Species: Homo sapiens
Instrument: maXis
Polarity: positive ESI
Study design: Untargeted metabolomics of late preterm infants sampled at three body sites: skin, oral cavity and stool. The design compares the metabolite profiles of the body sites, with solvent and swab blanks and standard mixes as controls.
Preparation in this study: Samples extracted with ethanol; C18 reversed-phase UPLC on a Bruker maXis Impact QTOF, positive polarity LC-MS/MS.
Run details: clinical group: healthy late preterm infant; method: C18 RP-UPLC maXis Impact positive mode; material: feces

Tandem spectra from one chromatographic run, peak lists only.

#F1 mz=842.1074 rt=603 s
115.075	40
117.092	100
157.105	60
157.121	44
175.133	72
186.124	66
215.146	33
233.176	48
389.252	74
447.294	84
505.335	92
563.380	94
621.418	65
679.459	83
680.467	43
737.503	52
738.508	33
795.546	35

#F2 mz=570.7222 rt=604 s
174.074	12
175.072	4
203.094	8
204.092	5
209.035	3
232.116	6
249.065	5
251.058	4
307.101	4
337.109	4
365.147	4
389.252	3
447.301	6
505.337	4
539.277	5
563.384	4
568.717	3
570.721	100

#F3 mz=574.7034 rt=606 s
174.073	24
209.030	19
232.117	17
249.061	20
305.090	14
307.099	13
331.204	10
337.105	37
365.144	19
447.295	11
481.232	15
505.335	24
539.272	13
563.374	18
571.053	10
571.389	100
571.721	38
572.045	12

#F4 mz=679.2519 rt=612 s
243.103	1
337.106	47
338.108	11
339.115	2
365.071	2
365.137	100
366.140	21
367.145	3
677.473	1

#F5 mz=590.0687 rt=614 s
155.078	2
174.073	6
203.096	4
204.091	2
232.114	2
249.063	3
251.060	2
261.136	2
307.104	3
365.144	3
389.251	4
438.288	2
445.282	2
447.295	4
481.229	2
505.334	4
563.374	3
590.068	100

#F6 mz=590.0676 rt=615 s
155.080	3
174.073	4
203.093	4
232.116	4
233.116	2
247.048	2
249.061	3
261.135	3
313.206	2
331.211	2
365.144	3
380.251	2
389.246	3
423.190	2
447.293	7
505.332	3
563.377	4
590.068	100

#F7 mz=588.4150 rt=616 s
117.092	58
155.079	45
174.074	75
175.070	35
175.132	36
203.092	87
232.115	93
233.116	45
249.062	39
261.132	38
331.215	30
380.245	42
389.255	100
409.269	51
447.293	78
467.310	50
505.339	86
563.381	66

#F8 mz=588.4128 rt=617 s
117.091	45
154.057	26
174.072	100
186.123	32
203.093	46
232.112	65
249.065	43
261.136	32
313.202	48
342.218	29
389.252	75
390.259	29
409.263	28
447.293	60
467.311	34
496.331	36
505.340	44
563.382	33

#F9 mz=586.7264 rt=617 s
117.091	37
174.072	58
175.071	57
175.133	39
203.095	52
232.117	50
233.117	42
261.132	37
389.253	62
429.285	42
438.292	35
438.789	42
447.293	100
448.300	35
467.814	48
496.829	33
505.334	55
563.379	47

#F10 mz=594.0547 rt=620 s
174.072	16
175.069	6
203.089	6
247.048	10
249.063	15
251.057	5
261.138	6
313.204	5
365.148	6
389.251	9
481.228	6
505.340	8
563.375	12
590.068	5
590.402	31
590.738	100
591.069	36
591.407	14

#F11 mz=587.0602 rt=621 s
117.091	76
175.070	41
175.135	56
203.096	81
232.112	97
251.055	39
261.137	100
264.274	87
299.139	52
305.091	49
371.236	41
380.245	42
409.267	81
447.292	54
467.305	53
467.809	46
505.333	62
563.374	48

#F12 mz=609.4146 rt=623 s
117.092	4
174.070	5
203.094	3
233.114	3
247.047	3
249.066	3
261.136	4
313.199	4
337.102	3
351.223	4
389.251	6
438.282	3
447.293	6
467.303	3
496.333	4
505.335	6
563.385	4
609.416	100

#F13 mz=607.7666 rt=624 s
117.092	45
155.080	41
174.071	100
175.133	96
204.089	34
232.117	69
261.137	46
290.157	35
307.106	33
389.246	49
409.269	40
438.294	43
438.785	38
447.294	100
467.305	37
505.334	55
525.354	41
563.379	63

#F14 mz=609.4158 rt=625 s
117.090	6
174.072	8
175.070	3
175.136	4
203.092	5
204.091	4
209.033	3
232.116	7
389.252	6
409.271	3
438.291	3
447.295	7
448.291	4
467.312	4
496.331	4
505.335	5
563.374	6
609.414	100

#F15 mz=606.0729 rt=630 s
99.082	20
117.091	21
155.079	44
174.073	100
175.071	24
203.094	36
204.094	27
232.115	69
249.063	33
261.135	42
262.135	17
290.159	24
365.145	23
389.256	27
447.293	32
467.812	19
505.335	23
597.315	18

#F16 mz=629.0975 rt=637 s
117.091	4
155.081	4
175.132	5
186.126	4
261.138	4
380.245	5
389.246	4
409.273	4
429.283	4
447.292	9
467.311	6
467.813	5
505.340	5
506.335	5
525.355	4
563.371	5
621.423	5
629.098	100

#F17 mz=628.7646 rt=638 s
117.091	6
175.134	4
186.125	3
203.095	3
232.115	3
313.199	3
371.244	3
380.247	4
389.252	5
409.268	5
438.294	4
447.293	7
467.313	3
496.332	3
505.336	6
563.378	8
621.420	5
628.762	100

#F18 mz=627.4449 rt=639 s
117.091	39
174.074	38
175.132	53
186.126	36
233.177	38
313.198	35
331.210	32
380.247	32
389.252	95
409.270	50
438.292	58
447.293	78
448.297	31
467.309	37
505.336	89
563.379	64
621.419	73
624.034	100

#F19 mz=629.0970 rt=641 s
117.091	4
174.074	3
175.133	4
232.115	4
380.247	4
389.254	6
409.266	4
409.770	3
438.290	4
447.293	8
467.307	5
467.811	3
496.330	3
505.335	8
563.375	6
621.417	6
622.427	3
629.097	100

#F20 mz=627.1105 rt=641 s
117.090	65
174.073	46
175.133	33
186.125	30
203.095	28
380.246	29
389.252	96
409.269	74
409.771	34
438.290	52
447.295	100
448.296	38
467.309	45
496.328	39
505.334	71
563.376	74
621.422	76
624.033	88

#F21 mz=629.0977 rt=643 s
117.091	3
174.072	3
175.133	2
313.201	3
331.207	2
380.248	3
389.250	6
409.269	3
438.290	3
438.792	2
447.294	8
467.311	4
496.335	3
505.333	6
563.380	5
621.417	7
622.419	2
629.096	100

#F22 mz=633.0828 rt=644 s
174.071	15
203.095	13
209.032	9
232.115	13
247.048	12
249.060	15
261.138	10
307.105	11
365.147	11
481.231	11
505.338	13
563.373	8
621.422	20
629.101	18
629.432	97
629.766	100
630.100	52
630.433	14

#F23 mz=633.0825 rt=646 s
174.072	22
203.092	16
209.033	11
232.116	13
233.112	11
249.060	12
251.060	11
447.294	13
505.334	12
539.273	10
563.376	11
597.311	10
621.418	20
629.095	16
629.431	79
629.767	100
630.101	47
630.431	15

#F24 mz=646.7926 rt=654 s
117.090	40
174.073	37
175.134	50
313.201	36
331.210	32
337.106	96
371.244	38
380.246	51
389.253	85
409.269	49
438.288	39
447.292	100
467.309	33
467.812	40
496.331	36
505.339	59
563.378	70
621.422	65

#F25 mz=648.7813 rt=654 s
117.091	10
313.200	6
337.106	35
371.242	7
380.245	7
389.251	15
409.270	11
409.768	5
438.287	13
447.293	16
467.309	11
496.326	8
505.334	10
525.352	5
563.377	8
621.419	13
622.422	6
648.779	100

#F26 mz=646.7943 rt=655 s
117.091	64
175.133	43
186.126	34
313.201	35
337.107	72
351.228	38
380.250	33
389.252	96
409.269	50
438.290	81
438.793	30
447.292	100
448.295	35
467.312	47
496.331	53
505.333	64
563.377	84
621.419	70

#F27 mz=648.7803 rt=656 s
117.091	8
175.132	5
186.125	5
313.198	5
337.105	20
380.248	7
389.251	13
409.268	10
438.290	9
438.793	6
447.293	17
467.309	7
467.814	5
496.331	5
505.336	11
563.379	11
621.418	12
648.778	100

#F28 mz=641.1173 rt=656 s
99.081	34
117.091	62
157.104	31
175.133	51
233.177	31
313.199	37
351.227	34
380.246	60
389.252	70
409.269	56
438.289	60
447.293	100
467.309	64
496.330	51
505.334	73
525.350	34
563.377	60
621.419	47

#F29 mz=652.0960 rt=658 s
174.074	5
203.094	4
232.115	4
249.062	5
337.105	21
338.107	4
423.193	3
447.294	3
505.335	4
539.269	3
563.375	3
621.422	5
648.107	6
648.445	75
648.779	100
649.112	56
649.448	18
649.779	8

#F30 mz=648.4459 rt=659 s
117.092	4
186.125	3
313.199	3
331.210	3
337.106	8
351.225	3
380.249	4
389.253	7
409.269	6
438.290	6
438.793	3
447.295	9
467.309	5
496.332	4
505.335	6
563.376	6
621.421	7
648.445	100

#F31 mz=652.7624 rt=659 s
174.073	19
203.092	14
232.114	14
247.048	11
249.062	21
261.133	10
307.105	13
337.106	100
338.109	16
365.146	11
423.188	12
481.232	10
563.379	16
621.418	16
648.776	14
649.112	51
649.447	44
649.783	23

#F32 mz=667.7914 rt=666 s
115.076	5
117.091	4
175.134	4
244.168	5
331.216	5
380.245	4
380.752	4
389.252	8
409.270	7
438.289	6
438.788	4
447.293	11
496.330	6
505.336	10
561.367	6
563.377	7
621.418	5
667.791	100

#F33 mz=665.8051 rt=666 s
175.132	50
186.125	52
203.094	35
232.115	76
233.173	45
380.251	40
380.751	35
387.239	37
389.254	91
409.266	49
438.288	55
447.291	96
467.304	57
496.836	43
505.333	100
525.354	40
563.380	77
621.417	75

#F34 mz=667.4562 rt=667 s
115.075	4
174.073	4
175.134	5
232.116	5
313.197	5
389.252	7
409.271	5
438.289	7
438.792	7
447.293	10
467.312	6
467.817	4
496.330	6
503.318	4
505.335	8
563.373	7
621.417	7
667.457	100

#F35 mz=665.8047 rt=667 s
87.045	46
117.092	96
157.123	41
175.135	38
186.125	39
331.214	40
380.248	43
389.252	85
409.265	68
438.288	90
438.786	51
447.295	100
467.308	67
467.816	50
496.335	63
505.335	78
563.380	74
621.416	73

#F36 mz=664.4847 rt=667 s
117.091	93
175.133	51
233.174	48
313.198	43
380.247	68
389.256	100
409.267	76
438.289	95
438.793	44
447.296	80
467.309	83
496.335	49
505.337	89
525.355	54
525.851	46
554.375	41
563.376	79
621.416	84

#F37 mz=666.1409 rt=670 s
99.081	35
115.076	34
117.092	77
175.134	53
186.125	41
380.249	51
389.253	62
409.270	65
409.771	35
438.290	65
447.292	100
467.309	42
496.329	70
505.334	80
506.340	37
525.351	52
563.377	97
621.418	99

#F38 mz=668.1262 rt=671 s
117.091	8
175.134	6
331.209	4
351.226	5
380.248	10
389.251	11
409.266	10
438.290	10
447.296	14
467.309	8
496.332	9
505.335	11
525.351	6
525.850	5
563.377	9
621.419	11
622.423	4
668.125	100

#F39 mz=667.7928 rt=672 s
117.091	5
175.133	3
186.125	3
313.201	3
380.247	3
389.251	6
409.268	6
409.770	3
438.290	5
438.793	3
447.294	8
467.310	6
496.333	5
505.335	6
563.376	7
621.419	5
622.419	3
667.793	100

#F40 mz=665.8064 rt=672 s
117.091	66
175.134	56
233.176	35
351.229	42
380.249	54
389.254	91
409.267	64
438.291	76
438.791	35
447.295	100
467.311	79
467.809	40
496.333	53
505.336	87
525.355	35
563.376	91
621.419	82
622.422	42

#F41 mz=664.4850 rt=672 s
117.091	57
175.133	49
186.125	36
313.201	40
371.243	29
380.245	38
380.749	30
389.252	81
409.267	67
438.289	71
438.792	44
447.292	100
467.311	71
496.331	43
505.333	64
525.350	37
563.375	69
621.419	57

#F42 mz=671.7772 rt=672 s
117.091	5
155.080	7
174.072	7
175.071	5
232.113	6
247.048	6
249.064	6
307.104	5
365.147	10
423.191	5
505.334	7
539.275	5
621.415	7
667.790	19
668.126	100
668.460	90
668.794	39
669.135	10

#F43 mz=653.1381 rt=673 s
87.044	10
99.081	9
108.086	17
115.077	9
117.091	23
137.110	8
157.122	10
166.128	7
175.133	11
186.124	8
233.175	10
337.106	100
338.109	23
339.107	8
389.253	7
447.291	12
505.333	9
563.379	7

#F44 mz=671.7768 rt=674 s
99.080	4
174.072	6
203.095	7
209.032	4
232.113	7
249.061	5
251.061	4
307.101	4
365.146	5
505.339	5
539.277	5
563.374	6
621.413	8
667.791	12
668.126	100
668.460	62
668.796	39
669.125	9

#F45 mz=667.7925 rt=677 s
117.091	5
157.121	3
175.133	3
186.125	3
351.228	3
371.242	3
380.248	5
389.253	6
409.270	5
438.290	5
447.293	7
467.308	5
496.332	4
505.336	7
525.351	3
563.375	7
621.420	6
667.791	100

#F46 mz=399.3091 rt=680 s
115.963	5
133.975	6
149.987	3
191.145	4
248.077	3
264.104	3
352.680	17
353.180	7
399.309	100

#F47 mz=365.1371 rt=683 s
363.179	6
365.138	100

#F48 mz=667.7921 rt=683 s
117.090	6
175.133	3
331.204	4
380.249	4
389.251	7
409.268	5
438.290	6
447.298	8
467.309	5
496.333	4
505.331	4
506.337	3
525.355	4
563.379	4
564.379	4
621.420	7
622.426	3
667.792	100

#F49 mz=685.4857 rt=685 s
87.043	44
117.091	95
186.125	46
351.225	44
380.253	47
389.256	95
409.270	84
438.286	65
447.295	100
467.308	96
496.328	69
496.834	50
505.333	85
525.352	49
563.377	78
621.415	58
679.462	79
680.466	49

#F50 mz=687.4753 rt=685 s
117.091	9
313.202	5
371.241	4
389.251	8
409.269	10
409.776	5
438.291	9
447.293	14
467.309	9
496.333	7
505.333	7
563.378	8
583.394	6
612.418	5
621.421	8
679.463	11
680.462	7
687.475	100

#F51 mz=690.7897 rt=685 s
174.073	6
203.093	4
204.091	3
309.092	2
481.232	3
505.342	3
539.272	3
563.381	4
597.311	3
679.454	3
686.799	5
687.139	100
687.472	99
687.711	3
687.808	53
688.141	22
688.304	3
688.475	5

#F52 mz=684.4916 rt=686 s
117.091	46
175.132	31
351.229	38
371.241	34
380.247	45
389.251	66
409.267	37
438.290	100
438.790	56
447.293	74
467.311	44
467.810	33
496.334	57
505.336	65
525.345	35
563.372	57
621.417	69
679.464	66

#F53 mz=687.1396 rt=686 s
175.134	4
380.248	7
389.252	5
409.270	7
438.290	10
438.789	4
447.292	9
467.310	6
496.332	5
505.335	6
525.355	4
525.857	4
554.369	4
563.377	7
621.421	7
679.457	8
680.466	4
687.138	100

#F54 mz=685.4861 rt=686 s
117.091	80
175.132	63
351.225	52
371.240	54
380.248	51
389.249	78
409.269	100
438.291	79
438.788	54
447.295	86
467.311	70
496.330	57
496.832	50
505.336	98
554.370	55
563.375	85
621.420	90
679.461	97

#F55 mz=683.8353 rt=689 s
117.090	71
175.133	65
380.245	79
389.250	95
409.271	90
409.770	53
438.290	66
438.788	58
447.294	100
467.306	85
467.814	46
496.331	87
496.835	45
505.336	98
525.359	58
563.378	65
621.419	87
679.459	81

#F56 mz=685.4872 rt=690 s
117.091	62
175.133	44
186.124	51
380.247	48
389.254	63
409.269	73
438.289	86
438.793	36
447.294	100
467.311	80
467.817	41
496.332	51
505.334	77
525.354	49
554.876	35
563.378	75
621.420	72
679.463	74

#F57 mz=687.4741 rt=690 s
117.091	5
175.134	5
186.127	7
380.246	7
389.252	8
409.268	9
438.290	10
447.295	11
467.310	12
467.811	5
496.332	7
496.833	5
505.337	8
525.356	5
563.378	6
621.417	10
679.462	11
687.475	100

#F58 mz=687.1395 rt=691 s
117.091	4
175.134	3
186.126	3
380.250	4
389.251	6
409.268	7
438.289	7
447.294	8
467.309	5
496.332	4
496.834	3
505.335	6
525.353	4
563.375	5
621.421	5
679.462	7
680.466	3
687.140	100

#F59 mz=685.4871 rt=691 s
117.090	78
175.134	43
186.125	42
380.248	57
389.251	83
409.268	91
438.289	69
438.791	41
447.294	100
467.312	70
467.815	40
496.333	59
496.835	40
505.335	71
525.352	46
563.378	73
621.418	71
679.462	81

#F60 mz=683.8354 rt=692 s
117.091	69
175.133	41
233.176	45
380.245	59
389.253	86
409.269	61
409.770	44
438.290	92
447.294	100
467.312	79
467.811	42
496.333	62
505.336	91
525.353	56
563.380	68
621.419	84
679.462	87
680.468	41

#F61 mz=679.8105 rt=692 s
117.090	30
175.135	22
233.176	18
331.210	14
337.104	40
365.138	100
366.141	19
380.251	22
389.252	24
409.268	23
438.291	31
447.294	34
467.308	27
496.332	20
505.337	27
554.373	15
563.376	27
621.419	22

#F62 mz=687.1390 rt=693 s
117.091	5
175.133	3
313.200	3
380.250	6
389.250	5
409.270	5
409.770	3
438.289	6
447.295	7
467.311	6
467.812	3
496.330	4
505.334	6
525.355	3
563.378	5
621.422	5
679.463	7
687.139	100

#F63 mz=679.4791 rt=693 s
117.092	29
157.105	18
175.133	20
233.178	16
313.200	20
337.106	44
365.137	100
366.138	24
380.247	15
389.250	28
409.269	23
438.286	30
447.294	34
467.312	28
496.333	20
505.337	25
563.381	18
621.422	21

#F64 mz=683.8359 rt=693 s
117.090	60
157.104	38
175.133	57
380.246	62
389.252	86
409.267	77
438.290	90
438.789	41
447.295	100
467.309	78
467.812	48
496.331	63
496.833	44
505.336	68
563.376	78
621.418	82
679.461	95
680.462	39

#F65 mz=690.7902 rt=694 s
174.072	2
232.117	2
249.061	2
305.089	2
365.147	3
505.337	2
563.380	2
621.422	2
679.461	2
680.460	2
686.809	10
687.037	2
687.139	96
687.361	2
687.474	100
687.808	59
688.145	19
688.475	6

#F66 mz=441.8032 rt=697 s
105.034	37
117.957	40
133.973	40
169.022	40
315.101	44
343.170	42
389.172	100

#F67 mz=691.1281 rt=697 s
174.072	6
203.094	3
209.032	3
249.066	3
261.135	3
307.108	3
365.140	3
447.294	3
505.333	3
597.322	3
621.420	5
679.457	6
686.800	3
687.139	13
687.474	100
687.808	73
688.142	39
688.478	15

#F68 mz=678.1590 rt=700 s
117.091	11
175.133	16
186.125	9
337.106	47
338.107	9
365.136	100
366.138	21
380.248	21
389.253	16
409.269	14
409.775	11
438.291	14
447.294	19
467.310	20
496.327	11
496.827	11
505.331	14
525.353	9

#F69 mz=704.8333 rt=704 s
117.092	13
175.133	19
186.123	12
365.138	100
371.248	12
380.250	18
389.249	24
409.269	21
409.772	12
438.292	23
438.785	12
447.295	16
467.312	17
496.335	14
505.338	18
563.379	21
679.457	15
680.463	15

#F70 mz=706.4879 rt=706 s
117.090	4
351.227	4
365.136	22
366.139	4
380.244	6
389.253	6
409.267	6
438.292	5
447.293	5
467.311	5
496.332	6
505.333	6
554.371	3
563.378	4
583.388	4
621.426	4
679.461	6
706.487	100

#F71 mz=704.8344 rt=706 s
117.092	28
175.135	36
186.126	23
365.139	100
380.249	43
389.255	36
409.268	46
409.767	26
438.287	47
438.791	23
447.294	44
467.312	53
496.329	34
505.334	37
525.354	36
563.376	32
621.420	46
679.463	42

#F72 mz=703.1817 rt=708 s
117.092	80
233.177	46
365.135	100
380.248	46
389.253	60
409.268	87
438.290	96
438.795	65
447.292	74
467.310	84
467.812	46
496.333	96
496.836	52
505.335	86
525.351	82
563.378	76
621.418	64
679.458	85

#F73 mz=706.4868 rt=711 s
117.091	4
365.136	5
380.247	4
389.251	5
409.267	5
438.290	6
447.295	6
467.310	6
467.811	3
496.332	5
496.834	3
505.335	4
525.353	4
554.375	3
563.380	5
621.419	4
679.458	6
706.487	100

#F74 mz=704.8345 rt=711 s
117.090	67
175.134	49
365.137	100
380.250	63
389.252	68
409.269	74
409.772	44
438.294	88
438.790	60
447.295	91
467.311	78
496.333	58
496.834	48
505.336	54
554.372	47
563.376	55
621.419	79
679.461	61
